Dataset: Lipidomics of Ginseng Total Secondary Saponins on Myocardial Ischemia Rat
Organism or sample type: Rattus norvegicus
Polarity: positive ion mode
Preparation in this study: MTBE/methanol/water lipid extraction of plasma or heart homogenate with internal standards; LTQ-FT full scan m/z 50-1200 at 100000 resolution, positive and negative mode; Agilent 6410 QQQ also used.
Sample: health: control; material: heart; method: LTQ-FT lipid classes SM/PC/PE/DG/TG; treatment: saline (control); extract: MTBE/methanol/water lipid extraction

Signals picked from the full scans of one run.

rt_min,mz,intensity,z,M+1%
12.97,796.584,1.3e5,1,58
13.00,759.637,9.1e5,1,50
13.01,814.631,5.6e5,1,53
13.01,788.536,2.8e4,-,-
13.03,785.652,7.5e5,1,45
13.03,811.668,3.3e5,1,49
13.04,636.556,1.6e5,-,-
13.04,566.551,9.3e4,-,-
13.07,592.566,1.1e5,-,-
13.07,758.569,8.7e4,-,-
13.07,734.569,3.5e4,-,-
13.09,746.569,2.1e5,1,53
13.09,782.569,8.3e4,1,51
13.09,686.571,7.7e4,-,-
13.09,812.603,2.9e4,-,-
13.10,802.631,1.9e5,1,47
13.10,840.647,5.1e4,-,-
13.12,748.621,7.2e4,-,-
13.15,773.652,3.8e5,1,50
13.16,680.479,1.0e6,1,46
13.16,663.453,5.0e5,1,39
13.16,723.509,7.7e4,-,-
13.19,799.668,3.6e5,1,56
13.22,662.571,1.6e6,1,42
13.22,667.527,1.3e5,-,-
13.22,683.500,1.2e5,-,-
13.24,790.631,7.6e4,-,-
13.24,645.544,6.2e4,-,-
13.25,816.647,1.2e5,1,60
13.27,946.718,1.0e5,1,53
13.28,612.556,1.0e6,1,39
13.28,617.511,1.2e5,-,-
13.28,577.518,8.3e4,-,-
13.30,633.485,6.6e4,-,-
13.30,814.576,2.0e4,-,-
13.31,638.571,4.3e5,1,47
13.33,787.667,2.2e6,1,42
13.33,813.683,1.3e6,1,52
13.33,842.663,5.3e4,-,-
13.33,809.650,5.0e4,-,-
13.36,594.582,2.0e5,1,45
13.36,664.587,4.4e4,-,-
13.36,406.842,3.4e4,-,-
13.37,576.571,3.7e4,-,-
13.37,759.571,2.3e4,-,-
13.40,620.597,1.5e5,1,45
13.40,646.613,7.1e4,1,50
13.40,602.586,4.2e4,-,-
13.42,960.735,5.7e4,-,-
13.44,784.586,2.4e4,-,-
13.47,808.582,1.8e4,-,-
13.48,654.566,2.8e4,-,-
13.50,801.683,1.0e6,1,49
13.50,680.582,1.0e5,1,41
13.50,827.699,6.4e4,1,58
13.50,823.665,6.3e4,1,50
13.53,608.597,2.4e4,-,-
13.54,620.561,3.4e4,-,-
13.56,744.592,4.1e5,1,58
13.56,727.565,7.3e4,1,64
13.56,765.521,5.4e4,-,-
13.57,634.613,7.9e4,1,47
13.57,749.547,4.1e4,-,-
13.57,894.694,2.1e4,-,-
13.60,974.750,7.7e4,1,59
13.63,784.584,1.5e4,-,-
13.65,870.695,4.4e4,1,46
13.65,841.715,3.3e4,-,-
13.66,815.699,1.6e6,1,50
13.66,837.681,1.1e5,1,46
13.66,853.655,2.7e4,1,56
13.66,785.588,1.4e4,-,-
13.69,407.850,4.4e4,2,55
13.69,604.603,2.8e4,-,-
13.71,622.613,1.8e5,1,31
13.71,644.595,2.8e4,-,-
13.71,759.571,2.0e4,-,-
13.73,670.610,3.0e4,-,-
13.74,630.618,4.2e4,-,-
13.76,648.628,1.9e5,1,45
13.76,844.680,8.9e4,1,55
13.79,682.597,1.1e5,1,43
13.79,708.613,6.6e4,1,48
13.79,703.527,2.5e4,-,-
13.79,680.515,2.5e4,-,-
13.80,793.556,1.2e4,-,-
13.80,745.556,1.1e4,-,-
13.82,810.625,1.1e4,-,-
13.83,622.576,8.0e4,1,37
13.83,643.505,3.9e4,1,50
13.83,627.532,2.4e4,-,-
13.83,650.645,7.8e3,-,-
13.88,829.715,8.5e4,1,47
13.89,636.628,1.3e5,1,40
13.89,618.618,2.6e4,1,64
13.89,848.631,2.4e4,1,64
13.91,658.610,2.8e4,-,-
13.91,662.643,1.4e4,-,-
13.96,846.693,9.7e3,-,-
13.97,740.519,1.2e4,-,-
13.99,696.538,1.2e4,-,-
14.09,817.610,2.0e5,1,53
14.09,650.644,1.6e5,1,34
14.11,812.653,6.5e6,1,60
14.11,795.628,4.8e5,1,68
14.11,406.327,1.9e5,2,53
14.11,833.584,1.7e5,1,69
14.11,863.665,1.1e5,1,58
14.11,701.493,7.3e4,1,31
14.11,815.580,5.5e4,-,-
14.15,814.577,7.0e4,-,-
14.17,837.710,6.1e4,1,45
14.17,842.666,1.8e4,-,-
14.25,792.553,1.5e4,-,-
14.25,740.520,1.1e4,-,-
14.26,719.541,1.5e4,-,-
14.28,768.553,2.9e4,-,-
14.28,664.659,2.1e4,1,49
14.28,787.603,1.4e4,-,-
14.40,782.569,2.0e4,-,-
14.40,758.569,1.7e4,1,45
14.40,766.559,1.1e4,-,-
14.43,968.768,9.0e3,-,-
14.45,764.675,2.5e4,1,43
14.47,816.707,2.5e4,1,55
14.47,790.691,2.2e4,1,51
14.47,738.660,1.8e4,-,-
14.47,944.769,1.6e4,1,75
14.47,918.755,1.0e4,-,-
14.50,842.723,2.5e4,1,46
14.51,760.585,1.0e4,-,-
14.53,868.738,3.7e4,1,63
14.54,894.754,8.7e4,1,67
14.54,915.683,2.1e4,1,88
14.54,899.708,1.3e4,-,-
14.54,889.667,1.3e4,-,-
14.61,769.556,1.2e4,-,-
14.70,885.672,6.3e4,1,55
14.72,880.717,9.2e5,1,61
14.72,679.511,9.9e4,1,37
14.72,901.646,9.5e4,1,66
14.72,792.595,5.6e4,1,54
14.72,814.577,5.4e4,-,-
14.72,863.690,4.9e4,1,68
14.72,931.728,3.7e4,1,62
14.72,440.358,2.4e4,2,47
14.72,696.537,2.0e4,-,-
14.72,927.660,1.5e4,-,-
14.72,905.677,1.3e4,-,-
14.72,908.747,9.1e3,-,-
14.86,818.723,1.1e5,1,52
14.86,920.770,7.4e4,1,59
14.86,792.707,5.3e4,1,56
14.86,766.691,2.6e4,-,-
14.86,865.668,2.5e4,1,71
14.86,809.621,2.3e4,-,-
14.86,839.652,1.8e4,1,65
14.87,891.683,4.2e4,1,52
14.87,946.784,3.1e4,-,-
14.87,849.694,2.1e4,-,-
14.87,813.638,9.3e3,-,-
14.89,917.699,3.8e4,-,-
14.89,846.744,3.1e4,-,-
14.90,901.725,1.8e4,-,-
14.92,875.709,2.2e4,1,68
14.92,902.726,1.8e4,-,-
14.93,896.769,6.6e5,1,61
14.93,870.754,4.3e5,1,54
14.93,844.738,1.9e5,1,60
14.93,918.702,2.5e4,-,-
14.95,893.772,8.1e4,1,50
14.95,947.789,2.0e4,-,-
15.01,810.600,5.5e4,1,53
15.01,782.569,3.9e4,1,48
15.02,786.600,6.5e4,1,50
15.02,784.585,2.0e4,-,-
15.04,760.584,2.5e4,1,50
15.06,758.568,3.5e4,-,-
15.06,948.801,2.6e4,-,-
15.06,788.617,1.3e4,-,-
15.07,806.569,1.4e4,-,-
15.09,858.753,3.5e4,1,56
15.12,832.738,1.8e4,-,-
15.12,891.681,7.9e3,-,-
15.15,884.770,2.1e4,-,-
15.15,806.721,9.5e3,-,-
15.18,922.785,1.1e5,1,70
15.18,718.537,1.3e4,-,-
15.19,759.572,1.5e4,-,-
15.22,901.724,9.7e3,-,-
15.24,701.492,1.7e4,-,-
15.24,943.714,1.4e4,-,-
15.26,948.801,2.9e4,1,76
15.30,846.720,1.4e4,-,-
15.32,794.723,6.3e4,1,49
15.33,846.754,5.3e5,1,61
15.33,820.738,2.4e5,1,54
15.35,894.702,4.6e4,-,-
15.35,873.736,1.9e4,-,-
15.35,898.716,1.2e4,-,-
15.36,851.709,2.3e4,-,-
15.39,872.769,1.2e6,1,55
15.39,898.785,1.0e6,1,62
15.39,893.699,6.5e4,-,-
15.39,903.740,4.7e4,-,-
15.39,877.725,4.3e4,-,-
15.39,919.715,4.2e4,-,-
15.39,878.728,4.2e4,-,-
15.39,793.598,3.4e4,-,-
15.39,436.385,2.8e4,-,-
15.39,809.621,2.7e4,-,-
15.39,895.707,1.6e4,-,-
15.42,867.683,2.1e4,-,-
15.45,920.718,2.9e4,-,-
15.50,813.658,1.6e4,-,-
15.50,758.568,1.3e4,-,-
15.52,811.604,1.5e4,-,-
15.53,926.806,1.9e4,-,-
15.55,950.816,2.7e4,1,68
15.55,786.600,2.5e4,-,-
15.55,782.569,1.5e4,-,-
15.55,815.581,1.1e4,-,-
15.58,834.754,3.3e4,1,63
15.58,808.738,9.8e3,-,-
15.59,860.769,6.2e4,1,55
15.59,886.785,4.3e4,1,66
15.69,924.801,7.7e4,1,67
15.69,935.819,5.4e4,1,60
15.69,945.730,1.9e4,-,-
15.69,956.749,1.5e4,-,-
15.70,940.774,9.3e3,-,-
15.72,718.537,1.8e4,-,-
15.80,810.625,1.2e4,-,-
15.81,869.699,3.6e4,-,-
15.86,879.740,4.5e4,-,-
15.86,853.724,4.2e4,-,-
15.87,874.785,1.3e6,1,66
15.87,848.769,9.9e5,1,60
15.87,822.754,2.4e5,1,55
15.87,796.739,5.9e4,-,-
15.87,437.392,3.6e4,-,-
15.87,870.701,2.8e4,-,-
15.87,701.493,1.4e4,-,-
15.89,896.719,3.8e4,-,-
15.89,424.385,2.2e4,-,-
15.92,900.800,8.0e5,1,64
15.92,792.595,1.0e5,1,48
15.92,680.516,5.0e4,-,-
15.92,809.622,4.3e4,-,-
15.92,874.749,4.0e4,1,62
15.92,848.735,3.0e4,-,-
15.92,875.727,1.6e4,-,-
15.93,895.714,6.5e4,-,-
15.95,900.762,2.8e4,-,-
15.96,905.756,3.2e4,-,-
15.96,880.744,2.9e4,-,-
15.98,921.731,4.0e4,1,62
16.07,926.817,5.0e4,-,-
16.07,952.832,1.7e4,-,-
16.07,810.626,1.0e4,-,-
16.07,760.584,9.3e3,-,-
16.09,786.600,1.6e4,1,46
16.09,872.770,1.5e4,1,54
16.09,898.786,1.4e4,-,-
16.16,862.785,6.5e4,1,55
16.16,888.801,5.7e4,1,58
16.16,836.770,3.0e4,1,49
16.16,810.754,1.9e4,1,52
16.16,883.714,1.4e4,1,62
16.16,947.746,9.5e3,-,-
16.18,909.731,1.0e4,1,60
16.20,914.817,1.4e4,1,61
16.20,744.553,1.1e4,1,35
16.24,794.602,7.8e3,-,-
16.26,927.820,2.8e4,1,33
16.26,701.493,2.0e4,1,40
16.26,718.537,1.7e4,1,66
16.26,810.600,1.5e4,1,50
16.26,782.569,8.0e3,1,50
16.28,768.553,1.1e4,-,-
16.29,812.654,2.1e4,-,-
16.43,845.697,1.5e4,-,-
16.45,881.757,4.6e4,1,58
16.46,815.581,2.0e4,-,-
16.46,872.718,1.9e4,-,-
16.48,876.800,9.3e5,1,61
16.48,850.785,6.4e5,1,65
16.48,824.770,2.6e5,1,51
16.48,897.730,5.2e4,1,65
16.48,928.832,4.6e4,1,70
16.48,680.515,3.9e4,-,-
16.48,855.740,3.0e4,1,67
16.49,793.599,3.9e4,-,-
16.52,903.780,1.8e4,-,-
16.54,902.816,5.0e5,1,64
16.54,879.809,3.9e4,-,-
16.54,907.772,2.6e4,-,-
16.54,438.400,2.1e4,-,-
16.54,877.767,1.8e4,-,-
16.54,876.739,1.4e4,-,-
16.59,871.714,2.9e4,-,-
16.59,908.775,1.5e4,-,-
16.60,923.746,2.8e4,1,83
16.60,815.580,2.0e4,-,-
16.60,875.789,1.3e4,-,-
16.62,696.537,2.2e4,-,-
16.62,855.741,1.7e4,1,73
16.66,696.539,1.6e4,-,-
16.69,718.538,1.4e4,-,-
16.73,901.804,9.4e3,-,-
16.73,898.785,8.7e3,-,-
16.74,874.786,2.0e4,-,-
16.74,848.770,1.5e4,-,-
16.79,865.804,1.6e4,-,-
16.80,810.600,8.0e3,-,-
16.84,916.832,1.4e4,1,66
16.85,890.816,3.4e4,1,69
16.85,864.801,3.1e4,-,-
16.85,838.785,1.5e4,1,56
16.85,812.654,1.4e4,-,-
16.85,849.773,9.1e3,-,-
16.92,768.553,8.7e3,-,-
17.04,813.658,7.9e3,-,-
17.09,901.753,8.2e3,-,-
17.09,717.466,8.0e3,-,-
17.15,878.816,3.9e5,1,66
17.15,904.832,3.1e5,1,57
17.15,852.801,2.1e5,1,59
17.15,679.511,1.4e5,1,37
17.15,792.595,9.7e4,1,40
17.15,814.577,5.5e4,1,46
17.15,701.493,4.8e4,-,-
17.15,899.746,4.5e4,-,-
17.15,930.848,4.4e4,1,68
17.15,857.832,4.4e4,-,-
17.15,883.772,3.3e4,1,59
17.15,809.621,3.0e4,1,67
17.15,696.538,2.5e4,-,-
17.15,909.788,1.8e4,1,88
17.15,927.662,1.7e4,-,-
17.17,857.756,2.0e4,-,-
17.17,875.790,1.2e4,-,-
17.20,873.730,2.4e4,1,45
17.22,858.836,2.3e4,-,-
17.23,858.760,9.8e3,-,-
17.25,925.762,3.3e4,1,69
17.25,900.749,2.4e4,-,-
17.26,905.678,1.1e4,1,60
17.26,904.793,9.0e3,-,-
17.29,850.786,1.3e4,-,-
17.47,702.496,1.7e4,1,20
17.47,892.832,1.3e4,1,71
17.52,918.848,8.0e3,1,85
17.67,718.537,1.2e4,1,43
17.69,848.770,1.1e4,-,-
17.88,880.832,6.2e4,1,56
17.88,932.863,2.2e4,1,71
17.88,927.777,1.6e4,1,46
17.88,958.880,9.3e3,1,76
17.90,906.848,7.4e4,1,61
17.90,901.761,9.5e3,-,-
18.63,934.879,1.7e4,1,60
18.63,1061.961,1.0e4,1,73
18.65,908.864,9.9e3,1,60
20.52,441.188,7.6e3,-,-
21.88,441.189,1.0e4,-,-
